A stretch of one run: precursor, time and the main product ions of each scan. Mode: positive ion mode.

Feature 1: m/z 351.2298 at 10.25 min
Ion m/z	RelativeIntensity
89.0426	1
97.0498	2
115.0498	1
117.0725	1
121.1027	1
123.0846	1
129.0742	1
131.0879	1
132.0920	1
159.0019	1
175.1001	1
177.1629	1
184.1144	2
198.1082	1
200.1149	1
215.1784	1
219.1977	1
221.1307	1
225.1638	1
230.1458	1
265.1759	1
321.1524	1
329.2625	1
331.3009	2
335.2726	1
349.1545	2
349.2698	1
351.2292	100

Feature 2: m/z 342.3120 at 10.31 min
Ion m/z	RelativeIntensity
97.1025	5
114.0929	5
121.1030	4
247.2429	8
265.2527	14
282.2794	100
283.2834	18
301.2524	6

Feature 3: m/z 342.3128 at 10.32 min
Ion m/z	RelativeIntensity
93.0728	5
111.0810	5
111.1161	4
123.1158	4
142.1257	5
247.2418	12
265.2535	22
282.2803	100
283.2842	31

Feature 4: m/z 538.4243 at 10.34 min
Ion m/z	RelativeIntensity
75.0528	3
89.0611	3
103.0748	2
104.1074	49
119.0883	3
121.1030	3
124.9994	5
161.1192	3
184.0734	19
203.1007	2
238.1138	3
251.0484	5
254.1096	2
282.2686	2
307.1052	3
316.1822	2
372.1721	2
373.2687	3
385.7320	2
421.2370	2
475.3102	4
481.2704	2
497.2898	12
498.2858	5
535.4012	3
536.3030	2
536.4070	15
538.4219	100

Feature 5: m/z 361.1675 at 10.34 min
Ion m/z	RelativeIntensity
131.0002	37
134.9908	20
140.9864	20
152.9984	14
154.9952	17
159.0104	15
167.0013	38
169.0172	19
176.9952	14
182.9954	15
183.0313	22
184.9886	30
185.0121	25
197.0844	15
199.0017	16
203.0119	21
207.0660	19
213.0344	15
215.0318	15
223.0261	34
225.0414	34
231.0294	25
240.0388	17
261.1168	13
265.0562	16
357.1543	16
359.1718	100
361.1692	63

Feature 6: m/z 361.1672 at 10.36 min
Ion m/z	RelativeIntensity
82.9596	11
91.0531	12
101.0545	11
140.0078	12
148.9893	12
159.0139	11
164.9967	11
167.0018	29
171.0007	16
172.9733	11
177.0191	16
179.0018	13
187.0136	14
189.0055	13
192.9945	11
194.9967	15
211.0244	21
229.0374	33
231.0803	11
233.0817	13
241.0393	13
249.0393	12
252.0643	11
263.0645	12
265.0709	13
283.2794	13
359.1643	100
361.1709	48

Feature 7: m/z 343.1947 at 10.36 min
Ion m/z	RelativeIntensity
81.0713	10
95.0884	8
97.1036	5
100.0751	5
114.0904	5
131.0925	4
156.1435	7
163.1464	5
181.0810	5
240.2372	4
247.2393	6
265.2532	7
266.2574	9
282.2789	100
283.2813	14
305.2516	5
341.3640	4
343.1933	29

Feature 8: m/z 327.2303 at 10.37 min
Ion m/z	RelativeIntensity
81.0688	11
97.1021	11
115.0787	11
117.0725	10
121.1018	11
123.0471	20
130.0836	12
131.0866	23
137.0598	9
138.0654	9
147.1186	17
166.9140	10
179.0101	11
183.0645	14
183.1136	9
197.1168	13
227.0907	10
265.2661	10
270.2914	9
278.1020	10
285.1157	10
285.2877	12
289.1689	9
321.0166	11
325.1281	9
325.2543	10
325.2710	10
327.2282	100

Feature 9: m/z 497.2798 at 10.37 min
Ion m/z	RelativeIntensity
83.0122	4
99.0391	3
101.0576	3
123.0811	4
131.1044	4
137.0584	3
140.1175	5
177.1114	5
184.0732	13
185.0764	4
186.0018	6
193.1194	3
219.1005	3
239.0873	3
267.1145	3
301.2519	4
307.1597	3
325.1668	5
382.0515	4
391.1678	4
436.0886	4
441.2120	9
452.0058	7
459.3200	5
477.2961	7
478.3364	3
495.3374	4
497.2796	100

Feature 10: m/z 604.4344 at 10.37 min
Ion m/z	RelativeIntensity
104.1059	32
105.1088	5
109.0803	6
124.9984	12
129.0942	6
177.0929	6
178.9793	5
184.0728	73
185.0761	7
187.1380	6
198.1413	6
207.1298	10
224.0893	5
259.1992	5
285.1236	5
304.2621	16
305.2595	8
321.7076	5
337.2091	13
338.2071	8
355.2658	5
543.3255	7
563.4740	5
572.0736	5
586.4291	6
602.4241	5
602.4758	5
604.4296	100

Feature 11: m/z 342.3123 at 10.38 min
Ion m/z	RelativeIntensity
83.0872	8
97.1011	4
100.0761	5
109.1012	5
128.1079	4
149.1319	5
247.2437	9
265.2530	17
282.2792	100
283.2850	23
301.2507	5

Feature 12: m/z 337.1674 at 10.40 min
Ion m/z	RelativeIntensity
112.9920	6
150.9847	6
153.0232	12
156.9811	9
157.0198	8
169.0127	7
170.9935	9
174.9930	8
176.9823	8
184.9888	7
185.0128	11
188.0215	6
189.0011	9
191.0121	6
199.0020	13
203.0225	6
204.0300	7
213.0242	10
213.0449	7
215.0209	7
219.0681	7
225.0437	19
227.0307	7
239.0535	10
303.2971	7
321.3194	7
335.1666	40
337.1676	100

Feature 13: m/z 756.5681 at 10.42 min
Ion m/z	RelativeIntensity
175.0121	4
184.0715	13
251.0469	93
252.0496	8
282.2776	11
283.2870	6
307.1085	61
308.1135	9
363.1717	100
364.1797	21
419.2344	35
420.2410	19
475.2974	91
476.3013	35
477.3042	9

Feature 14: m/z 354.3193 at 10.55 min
Ion m/z	RelativeIntensity
75.0268	15
77.0073	6
92.0589	7
94.0374	7
99.0657	5
101.0445	5
109.1025	5
113.0791	9
117.0739	16
121.0309	6
125.1355	15
127.0986	5
131.0903	19
135.0873	8
147.0838	19
153.1132	7
158.9917	7
174.9234	5
184.0721	10
185.0768	6
191.0658	6
313.2911	45
314.2959	6
329.2876	6
331.3036	100
332.3062	30
349.3169	15
354.3195	50

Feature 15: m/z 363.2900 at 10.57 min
Ion m/z	RelativeIntensity
80.9472	2
93.0670	3
99.0803	2
99.9895	2
109.0645	3
119.0885	2
121.1046	3
123.0808	8
129.9702	4
132.0432	2
135.0814	7
137.1342	4
140.9033	2
151.0969	2
159.0779	2
167.0086	2
177.0235	5
179.1427	42
185.0150	2
201.1664	3
207.0760	2
221.0480	3
251.2112	2
307.2292	3
325.2080	3
331.2561	3
341.1775	5
363.2890	100

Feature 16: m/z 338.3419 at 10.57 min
Ion m/z	RelativeIntensity
83.0863	23
97.0635	10
97.1024	16
98.0614	12
100.0785	19
103.0666	9
107.9682	13
123.1133	13
127.1211	9
135.1122	9
140.9903	10
141.1633	10
150.9817	13
160.0142	9
160.9975	13
170.9914	10
181.1971	14
224.2104	9
226.2181	10
268.2642	9
291.0821	9
303.3101	25
321.3238	29
322.2196	13
322.3204	25
336.1268	10
336.2221	11
338.3409	100

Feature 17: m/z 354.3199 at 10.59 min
Ion m/z	RelativeIntensity
85.1025	5
93.0379	5
95.0175	6
99.0644	9
101.0452	4
113.0795	6
117.0747	12
129.0737	7
131.0904	5
148.0889	5
153.0919	5
223.0958	4
230.1425	4
295.2839	12
313.2900	33
314.2951	9
325.1962	4
325.2146	6
331.3038	100
332.3069	18
333.2926	5
337.2050	6
349.3211	9
350.3152	4
354.3178	44

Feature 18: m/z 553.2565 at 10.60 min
Ion m/z	RelativeIntensity
81.0714	5
89.0573	5
99.0813	5
119.0849	7
147.1039	5
161.0975	4
166.9448	4
181.1267	4
211.1342	4
237.1513	4
254.0438	4
281.0497	4
286.0067	4
295.9769	4
299.0630	4
299.1540	4
329.1536	5
353.1581	4
371.0978	4
379.2550	4
419.1838	8
420.1771	4
425.2006	4
491.2065	6
495.2837	4
501.8060	4
537.4973	5
553.2556	100

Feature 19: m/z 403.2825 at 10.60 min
Ion m/z	RelativeIntensity
82.0729	5
97.0701	10
140.9753	5
166.9940	7
175.0534	6
181.0856	6
184.0717	8
189.0065	19
198.9966	6
211.1001	14
241.1981	8
251.1239	7
255.1232	5
273.1869	7
282.1339	10
311.1432	7
321.0708	6
323.1613	6
325.1678	11
325.1983	6
337.2061	10
355.9426	7
366.2326	7
369.2270	6
379.2783	12
385.2815	36
386.2875	7
403.2826	100

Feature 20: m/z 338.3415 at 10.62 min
Ion m/z	RelativeIntensity
81.0727	9
83.0867	12
86.0623	8
95.0867	8
101.0634	8
114.0895	15
123.0486	13
125.0954	8
128.1078	8
130.9998	11
135.1227	12
142.1227	17
156.1493	9
165.0278	9
176.9806	8
179.0403	8
207.0833	8
211.0281	9
225.0845	10
239.0599	11
240.2417	8
242.2372	8
254.2489	17
277.1445	9
303.3069	11
309.1517	9
321.3233	16
338.3413	100

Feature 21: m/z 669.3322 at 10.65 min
Ion m/z	RelativeIntensity
83.0500	11
89.0618	5
144.0060	2
175.1298	3
181.0261	40
189.0317	21
192.1234	5
223.2034	2
227.0428	10
227.1233	4
231.0770	3
242.0618	2
283.1128	8
297.1267	3
313.1207	17
314.1264	4
369.1837	26
370.1860	8
371.1657	2
383.2000	4
557.2009	4
558.2308	3
559.1121	2
613.2684	9
613.3865	2
614.2632	9
655.3932	3
669.3319	100

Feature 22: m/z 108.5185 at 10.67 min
Ion m/z	RelativeIntensity
77.9980	30
80.9377	13
86.0056	12
87.0061	100
96.0109	74
97.0170	21
98.0043	16
105.0153	12
105.9604	12

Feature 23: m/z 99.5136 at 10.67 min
Ion m/z	RelativeIntensity
87.0055	17
88.0050	37
89.0023	16
97.0096	100
98.0067	37

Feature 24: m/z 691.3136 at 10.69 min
Ion m/z	RelativeIntensity
89.0597	21
99.0772	6
100.0786	6
147.1016	7
157.1297	6
177.1318	6
181.0229	7
184.0728	27
231.8415	6
234.9491	6
235.0035	6
241.0679	7
243.1579	6
261.0635	6
271.1148	7
277.1185	7
283.0060	5
336.1865	5
360.1959	6
361.1953	7
363.2303	5
382.7279	7
402.1864	6
457.9327	6
632.4271	6
687.4735	7
688.7581	9
691.3165	100

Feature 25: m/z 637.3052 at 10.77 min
Ion m/z	RelativeIntensity
117.0691	2
147.1176	7
239.0453	3
337.0236	22
338.0271	2
393.0871	15
469.1185	4
525.1796	17
526.1884	4
581.2424	45
582.2478	12
583.2456	3
637.3050	100

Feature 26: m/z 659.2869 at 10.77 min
Ion m/z	RelativeIntensity
89.0617	8
105.0923	5
123.0417	5
133.0050	4
139.0746	5
148.1074	5
163.1013	5
168.0759	6
175.0332	5
184.0750	11
185.0819	5
187.1170	4
211.0031	4
227.8795	4
243.1540	8
249.1778	6
251.1216	5
265.1758	5
341.3233	6
378.1551	4
445.2780	7
499.0685	5
547.2712	6
567.2142	5
585.3164	5
616.1782	11
657.4128	5
659.2874	100

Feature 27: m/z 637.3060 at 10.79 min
Ion m/z	RelativeIntensity
89.0627	7
147.1201	10
151.0184	7
161.1164	7
183.0637	6
184.0741	9
194.1266	8
216.1355	6
221.1417	6
254.9771	7
295.1982	9
305.2553	6
331.2137	9
337.0232	25
338.0079	7
383.1692	6
385.7155	7
393.0886	9
525.1770	14
581.2427	53
581.5981	6
582.2495	10
634.1683	7
635.3159	9
635.4151	10
635.4743	6
635.5358	6
637.3121	100

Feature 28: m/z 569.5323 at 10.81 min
Ion m/z	RelativeIntensity
75.0260	1
77.0066	1
89.0434	1
95.0858	2
99.0629	2
101.0428	1
109.1009	1
111.0629	1
113.0774	1
117.0367	3
117.0741	1
131.0881	2
145.1043	1
147.0842	1
239.2363	1
295.2839	1
313.2933	2
314.2974	1
317.2509	4
318.2537	2
331.3027	3
332.3067	1
349.3219	1
551.5212	3
552.5217	1
553.5162	1
567.2728	1
569.5321	100

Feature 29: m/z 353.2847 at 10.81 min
Ion m/z	RelativeIntensity
75.0275	7
79.0192	6
95.0180	7
95.0873	5
123.0422	6
125.0163	4
131.0882	16
132.0867	5
135.0839	5
159.1238	6
177.0042	6
185.0109	4
185.9972	4
295.2790	10
309.1644	4
313.1650	6
313.2919	15
314.3020	8
329.1837	5
331.3032	38
332.2968	5
346.1971	4
347.1837	9
349.1840	8
351.1769	7
351.2288	6
351.2562	5
353.2828	100

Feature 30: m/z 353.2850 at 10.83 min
Ion m/z	RelativeIntensity
75.0274	4
77.0048	4
89.0426	5
95.0154	3
97.0999	4
103.0576	3
109.0276	3
111.1193	3
126.9697	3
149.0226	3
155.0121	4
174.9933	3
183.0602	3
189.0118	3
199.1942	3
249.1497	3
295.2775	4
313.2884	6
329.1693	3
331.3020	29
332.3152	3
347.1875	4
349.1884	5
349.3128	5
351.1375	4
351.2604	10
351.2917	3
353.2839	100

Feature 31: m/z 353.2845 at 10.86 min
Ion m/z	RelativeIntensity
75.0267	8
93.0383	7
99.0635	8
113.0820	8
117.0736	4
129.0739	6
130.0779	5
131.0898	12
135.0861	5
145.1057	8
147.0841	8
167.1276	5
195.1028	4
209.0833	6
254.2482	5
295.2804	6
297.1103	5
313.2926	41
329.1776	8
331.1817	6
331.3032	100
332.3062	18
347.1931	6
349.1903	8
349.3119	7
351.1440	4
351.1711	4
353.2836	49

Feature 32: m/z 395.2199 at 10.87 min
Ion m/z	RelativeIntensity
141.0213	20
152.9969	15
154.9663	15
158.9953	34
167.0370	19
173.0076	40
174.9902	17
177.0077	13
184.9850	33
185.0484	18
189.0024	23
191.0054	20
195.0666	19
209.0839	19
281.1638	15
313.1665	23
331.1797	33
333.1708	21
338.3389	13
347.1901	19
349.1849	35
367.1981	100
368.2078	50
369.1898	15
372.2048	60
373.2267	17
379.3029	17
393.2997	55

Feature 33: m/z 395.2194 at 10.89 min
Ion m/z	RelativeIntensity
150.9526	9
158.9760	12
158.9975	38
173.0036	10
174.9876	11
184.9866	14
186.0454	10
187.0581	13
189.0036	26
200.9987	20
209.0706	12
225.0567	13
270.0863	10
313.1661	10
314.1645	15
315.2411	9
329.1810	12
332.1783	15
348.1881	14
349.1896	35
353.2953	24
367.1988	40
368.2072	12
369.1890	10
370.2222	10
372.2097	45
393.1920	20
393.2963	100

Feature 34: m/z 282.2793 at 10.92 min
Ion m/z	RelativeIntensity
81.0682	10
83.0877	16
87.0653	14
97.1017	12
114.0922	19
116.9747	10
121.1013	8
122.1052	15
123.0410	9
124.0879	9
125.1362	12
135.0917	15
142.1243	16
150.9843	9
151.1506	11
164.9174	8
184.1697	14
195.0959	8
206.1232	11
218.1901	8
221.1095	9
231.1572	10
247.1198	12
247.2423	8
265.2476	9
266.2550	13
267.2543	10
282.2835	100

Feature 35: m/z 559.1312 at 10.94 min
Ion m/z	RelativeIntensity
80.9484	3
117.0511	3
131.0292	3
138.0652	2
140.8985	3
184.0787	3
203.1384	3
223.0648	5
225.0676	6
249.1858	3
264.9965	3
268.9958	3
270.9960	4
291.1573	3
293.0450	3
299.0618	3
315.1906	2
337.8022	2
344.1499	3
350.9189	3
355.0703	4
357.0634	6
373.0977	4
374.0989	3
494.2819	3
521.3439	2
556.2774	3
559.1313	100

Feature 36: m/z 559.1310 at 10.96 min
Ion m/z	RelativeIntensity
88.0841	2
101.0582	2
137.0602	2
145.1009	2
149.0948	2
151.1509	3
209.0327	3
209.0868	2
223.1685	2
224.0773	2
226.0645	2
227.0409	3
238.1492	2
248.9887	2
282.0589	2
297.0795	3
297.1337	2
300.0603	4
301.0552	3
344.0250	2
357.0621	4
369.1823	2
372.0992	4
373.0981	5
421.3000	2
556.3719	2
557.3824	4
559.1329	100

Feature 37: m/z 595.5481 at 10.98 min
Ion m/z	RelativeIntensity
75.0268	2
77.0079	1
95.0162	1
99.0645	2
113.0782	2
117.0392	2
121.1007	1
123.1195	1
131.0882	1
135.1164	1
136.0839	1
184.0727	1
247.2418	1
265.2571	1
295.2843	1
313.2970	2
325.2493	2
326.2607	1
330.3206	1
331.3006	2
332.3053	2
343.2694	1
344.2660	2
577.5375	11
578.5392	4
579.5270	1
579.5723	1
595.5483	100

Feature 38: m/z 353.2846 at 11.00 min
Ion m/z	RelativeIntensity
75.0274	5
93.0366	5
99.0646	9
111.0006	3
115.0940	4
131.0905	18
149.0482	3
161.1363	4
177.1405	3
205.0818	4
207.0750	3
224.0956	3
235.1276	4
237.1160	5
253.1738	3
258.8923	4
280.7823	3
285.2645	5
295.2776	5
296.2869	3
313.2953	9
314.2970	6
331.2987	25
332.3106	11
333.2263	3
333.9190	3
351.2148	7
353.2845	100

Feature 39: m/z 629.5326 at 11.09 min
Ion m/z	RelativeIntensity
91.0567	43
108.0926	22
117.0700	29
117.0889	21
121.0131	20
143.0893	26
144.0816	19
159.1166	31
184.0849	20
186.1261	20
199.1428	20
201.1590	26
223.0698	20
249.1439	24
267.2106	24
281.1389	19
310.3091	30
311.3081	20
317.2434	23
329.9758	27
349.2879	21
355.0799	23
365.1967	25
485.1153	20
517.3859	22
569.3502	20
627.3127	26
629.5333	100

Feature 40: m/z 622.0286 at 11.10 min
Ion m/z	RelativeIntensity
183.1252	2
212.9192	2
226.9201	2
227.9259	3
228.9093	2
245.9369	5
246.9218	2
247.9340	2
248.9839	2
252.9320	2
269.9378	4
287.9458	2
292.9178	2
309.9492	2
310.3109	12
311.9510	2
329.9541	2
351.9611	2
393.9666	3
413.9763	5
434.2377	2
477.9877	6
478.9922	2
540.0074	7
541.0131	2
558.0237	2
619.4262	2
622.0305	100

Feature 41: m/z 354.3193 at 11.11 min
Ion m/z	RelativeIntensity
75.0267	38
77.0067	6
83.0860	6
85.0469	5
95.0172	15
97.0470	6
99.0629	16
117.0753	11
121.0686	7
127.0932	5
131.0892	21
145.1084	8
147.0825	18
222.0855	7
230.1413	5
231.2056	5
254.2439	7
295.2527	5
295.2841	12
307.1246	6
311.3290	5
313.2896	33
314.2965	8
315.3014	5
318.1919	5
331.3023	100
332.3083	36
352.3169	6

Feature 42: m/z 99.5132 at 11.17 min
Ion m/z	RelativeIntensity
79.0001	15
79.9966	43
83.9971	15
86.9413	16
88.0042	6
89.0021	15
96.0114	15
97.0102	100
98.0084	38

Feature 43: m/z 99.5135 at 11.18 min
Ion m/z	RelativeIntensity
78.9990	35
79.9983	9
80.9744	9
87.0032	29
88.0053	55
89.0037	12
90.0005	12
96.0103	26
97.0104	100
98.0062	34

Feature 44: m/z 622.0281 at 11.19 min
Ion m/z	RelativeIntensity
113.0749	1
123.0381	1
164.9601	2
204.9740	1
208.9760	1
212.9157	2
226.9162	2
229.9248	1
243.9464	1
245.9414	3
267.9412	2
269.9376	2
287.9482	2
309.9490	1
310.3090	2
311.9463	2
331.9493	2
393.9683	3
455.9783	2
475.9930	2
477.9870	4
478.9902	2
540.0036	9
558.0171	3
603.5623	2
604.5535	2
619.3446	1
622.0284	100

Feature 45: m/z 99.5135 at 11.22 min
Ion m/z	RelativeIntensity
78.9990	17
83.0853	16
87.0070	38
88.0068	100
88.0317	7
89.0019	83
97.0122	44
98.0096	24

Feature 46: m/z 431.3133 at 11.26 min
Ion m/z	RelativeIntensity
111.0474	8
123.0146	6
136.9338	9
139.0197	6
183.0577	6
184.0703	7
205.0399	6
211.9827	6
228.9986	5
232.0275	7
251.1725	6
252.0880	7
255.1196	7
255.2577	6
271.1128	7
271.1458	9
278.1296	7
296.9380	6
346.2353	5
353.2929	6
354.2133	7
369.1277	9
372.7406	7
381.7614	7
407.2193	7
410.2909	5
415.2125	7
431.3120	100

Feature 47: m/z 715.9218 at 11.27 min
Ion m/z	RelativeIntensity
82.9469	11
83.0717	9
96.0458	7
108.0464	13
109.0664	9
125.1356	7
126.0549	44
127.0407	10
144.0600	10
184.0710	11
186.0784	24
197.0341	7
204.0492	10
204.0877	100
205.0944	7
207.1681	8
264.2686	56
282.2838	14
283.2907	7
407.1725	20
520.5097	22
521.5253	8
657.1909	7
679.3942	7
713.3478	10
713.3774	9
713.4722	20
714.3883	7

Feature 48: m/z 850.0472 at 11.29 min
Ion m/z	RelativeIntensity
86.0979	8
124.9981	7
125.9916	4
155.9925	5
175.9949	4
177.0876	8
182.9699	5
184.0736	100
185.0754	10
206.1282	7
240.0300	5
246.9270	6
247.9273	6
255.9971	4
299.9307	5
332.1961	5
443.2352	5
663.4753	4
675.9860	19
676.9989	7
747.2379	5
781.2277	5
784.0117	4
807.9430	4
808.0013	92
808.6659	5
808.9894	16
822.4925	6

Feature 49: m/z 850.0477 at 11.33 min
Ion m/z	RelativeIntensity
125.0012	14
139.1161	5
184.0729	80
184.1206	4
185.0737	7
206.1411	7
211.9070	4
223.0632	7
225.9346	6
227.9281	16
238.9553	4
297.8528	5
299.9213	7
303.0493	5
359.9471	7
402.2172	5
415.2730	5
451.7229	4
471.9502	8
543.9481	7
563.9708	4
669.4805	4
675.9761	7
766.0050	7
807.9978	100
809.0020	20
846.6990	4
850.0459	22

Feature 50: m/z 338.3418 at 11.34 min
Ion m/z	RelativeIntensity
83.0868	7
85.0657	4
97.0648	6
98.1057	7
100.0769	6
111.0838	4
111.1168	9
114.0921	11
123.0415	4
123.1122	4
125.1340	5
137.1340	5
151.1488	10
153.1272	4
156.1393	8
163.1488	9
174.9926	4
177.0907	4
179.1029	5
181.1350	4
195.1782	4
231.0635	4
240.2295	6
242.1615	4
319.2991	12
321.3084	11
336.3251	4
338.3414	100

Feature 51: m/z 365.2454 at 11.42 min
Ion m/z	RelativeIntensity
75.0318	3
81.0720	2
86.0959	3
125.0277	6
147.1146	3
149.0255	4
163.0747	3
168.0738	2
179.1400	6
190.0128	3
210.0152	2
217.1323	3
217.1674	2
219.1094	3
221.1225	3
231.1454	2
236.8772	2
253.1124	3
262.2594	2
267.1521	3
291.1451	3
305.1739	3
343.6980	3
350.8724	2
363.1741	5
363.2352	2
363.3284	3
365.2459	100

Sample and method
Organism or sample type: Mus musculus
Acquired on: maXis 4G
Preparation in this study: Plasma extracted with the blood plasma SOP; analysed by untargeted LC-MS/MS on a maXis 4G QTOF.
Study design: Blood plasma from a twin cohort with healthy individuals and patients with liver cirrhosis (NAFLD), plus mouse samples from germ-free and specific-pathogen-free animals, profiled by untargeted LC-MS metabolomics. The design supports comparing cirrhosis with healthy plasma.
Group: germ-free mouse
Project: Nobel twin study blood plasma
